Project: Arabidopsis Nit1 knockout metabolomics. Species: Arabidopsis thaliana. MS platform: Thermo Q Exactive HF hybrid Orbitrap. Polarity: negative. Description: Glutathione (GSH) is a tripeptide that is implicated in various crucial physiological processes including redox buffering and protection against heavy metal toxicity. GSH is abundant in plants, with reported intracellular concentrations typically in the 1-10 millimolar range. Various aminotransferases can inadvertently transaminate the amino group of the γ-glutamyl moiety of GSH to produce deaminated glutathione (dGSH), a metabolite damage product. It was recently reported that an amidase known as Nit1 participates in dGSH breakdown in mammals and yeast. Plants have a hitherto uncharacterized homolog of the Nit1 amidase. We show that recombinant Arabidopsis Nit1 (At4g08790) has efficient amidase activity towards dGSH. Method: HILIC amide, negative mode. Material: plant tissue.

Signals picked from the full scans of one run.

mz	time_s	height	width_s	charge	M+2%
349.031	281	1.5e6	4	-	-
87.007	281	1.1e6	7	-	-
287.005	281	1.0e6	4	-	-
304.068	281	9.9e5	13	-	-
192.022	281	9.4e5	6	-	-
275.041	281	7.7e5	5	-	-
390.037	281	6.1e5	4	-	-
384.050	281	5.8e5	5	1	-
88.987	281	5.5e5	5	-	-
86.756	281	5.1e5	4	-	-
176.027	281	4.7e5	5	-	-
315.003	281	3.8e5	5	-	-
373.022	281	3.7e5	5	-	-
392.036	281	2.9e5	5	-	-
133.013	281	2.9e5	11	-	-
63.503	281	7.9e5	10	-	-
322.078	281	7.8e5	6	-	-
63.505	281	4.5e5	13	-	-
135.029	281	2.7e5	3	-	-
245.007	282	5.9e5	6	-	-
127.003	282	5.0e5	5	-	-
430.121	282	4.8e5	4	-	-
259.119	282	4.6e5	3	-	-
122.024	282	3.8e5	4	-	-
347.099	282	3.2e5	5	-	-
158.045	282	2.8e5	4	-	-
94.029	282	2.8e5	2	-	-
91.002	282	2.2e6	5	-	-
130.050	282	1.4e6	6	-	-
88.039	282	3.2e5	7	-	-
172.968	282	4.1e5	2	-	-
115.069	283	1.5e6	3	-	-
521.204	283	4.9e5	3	-	-
61.996	283	3.3e5	9	-	-
414.105	283	1.3e6	5	1	-
281.088	283	9.1e5	5	-	-
330.083	283	8.0e5	5	-	-
392.193	283	4.6e5	4	-	-
396.094	283	4.1e5	5	-	-
254.091	283	3.5e5	2	-	-
399.094	283	2.8e5	3	-	-
284.078	283	2.8e5	4	-	-
83.013	284	2.3e6	2	-	-
301.093	284	2.9e5	3	-	-
222.077	285	1.7e6	5	1	-
195.033	285	3.8e5	5	-	-
91.002	286	1.9e6	2	-	-
83.013	286	1.4e6	2	-	-
243.062	286	1.4e6	5	1	-
315.885	286	7.9e5	4	-	-
345.119	286	5.5e5	6	1	-
283.086	286	5.5e5	3	-	-
96.959	286	4.1e5	4	-	-
119.027	286	3.5e5	5	-	-
197.807	286	1.1e6	3	-	-
195.810	286	1.0e6	3	-	-
353.859	286	9.8e5	3	1	31
351.862	286	9.4e5	3	-	-
160.841	286	8.2e5	5	-	-
162.838	286	7.5e5	8	-	-
312.095	286	7.0e5	5	-	-
179.055	286	6.5e5	8	-	-
189.857	286	6.4e5	8	-	-
289.068	286	6.2e5	6	-	-
317.882	286	5.7e5	3	-	-
74.990	286	5.3e5	5	-	-
199.804	286	4.9e5	3	-	-
146.938	286	3.0e5	25	-	-
164.835	286	3.0e5	6	-	-
245.078	286	2.7e5	5	-	-
214.880	287	7.5e5	7	-	-
190.928	287	2.8e5	28	-	-
306.058	287	2.7e5	5	-	-
119.034	287	2.7e5	10	-	-
187.860	287	9.3e5	8	-	-
91.002	288	2.1e6	5	-	-
197.056	288	4.0e5	5	-	-
101.023	288	1.5e6	4	-	-
379.069	288	7.2e5	4	1	-
327.130	288	6.6e5	6	-	-
379.125	288	3.9e5	8	1	-
149.045	288	3.4e5	8	-	-
146.965	289	3.1e5	5	-	-
197.807	290	1.0e6	2	-	-
195.810	290	8.4e5	2	-	-
139.006	290	3.5e5	2	-	-
71.013	291	2.9e6	4	-	-
103.002	291	2.7e6	12	-	-
144.001	291	9.0e5	12	-	-
381.083	291	6.3e5	12	-	-
444.137	291	5.5e5	2	-	-
449.203	291	3.5e5	11	-	-
335.135	291	3.1e5	4	-	-
311.135	292	3.4e6	5	1	-
71.013	292	3.1e6	3	-	-
85.028	292	2.3e6	6	-	-
132.867	292	1.7e6	5	-	-
433.208	292	8.4e5	7	1	-
239.045	292	6.5e5	5	1	-
369.177	292	4.4e5	6	-	-
